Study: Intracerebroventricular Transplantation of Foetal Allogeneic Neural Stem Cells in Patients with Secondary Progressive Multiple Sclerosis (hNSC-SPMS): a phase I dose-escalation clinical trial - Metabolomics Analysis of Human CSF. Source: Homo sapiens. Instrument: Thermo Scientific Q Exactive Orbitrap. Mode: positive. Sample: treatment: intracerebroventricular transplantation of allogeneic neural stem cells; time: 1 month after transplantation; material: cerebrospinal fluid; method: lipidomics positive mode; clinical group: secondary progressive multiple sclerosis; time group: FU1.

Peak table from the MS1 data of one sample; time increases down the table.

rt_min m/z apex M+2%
4.78 201.0974 8.4e4 -
4.78 216.0281 7.2e4 -
4.78 361.0415 6.9e4 -
4.78 238.0613 6.7e4 -
4.78 176.9833 6.6e4 -
4.78 179.0479 6.3e4 -
4.78 198.0804 6.3e4 -
4.78 237.0637 6.0e4 -
4.78 221.1600 5.9e4 -
4.78 258.1381 5.8e4 -
4.78 380.0729 5.7e4 -
4.78 202.1291 5.4e4 -
4.78 496.3403 5.3e4 -
4.78 217.0751 4.8e4 -
4.78 142.0349 4.6e4 -
4.78 217.0119 4.2e4 -
4.78 172.9759 4.0e4 -
4.78 179.0766 3.3e4 -
4.78 284.3315 3.3e4 -
4.78 368.4254 2.6e4 -
4.78 236.0427 2.3e4 -
4.81 141.9836 3.2e5 -
4.81 183.0102 2.1e5 -
4.81 197.0223 1.9e5 -
4.81 158.0115 1.9e5 -
4.81 140.9958 1.4e5 -
4.81 155.9955 1.4e5 -
4.81 182.0224 1.3e5 -
4.81 157.9748 1.3e5 -
4.81 175.0015 1.2e5 -
4.81 175.9855 1.1e5 -
4.81 160.0067 7.1e4 -
4.81 261.1811 5.5e4 -
4.81 204.9941 5.5e4 -
4.81 177.9809 5.3e4 -
4.81 257.9330 5.3e4 -
4.81 240.0280 5.0e4 -
4.81 142.9914 4.9e4 -
4.81 216.0170 4.6e4 -
4.81 159.9702 4.4e4 -
4.81 239.9780 4.4e4 -
4.81 143.9811 3.8e4 -
4.81 241.0263 3.6e4 -
4.83 247.1668 1.6e5 -
4.83 280.9545 5.5e4 -
4.83 146.1653 3.7e4 -
4.85 154.1205 3.8e4 -
4.85 233.1495 2.5e4 -
4.87 416.0370 1.4e4 -
4.89 278.1795 1.8e4 -
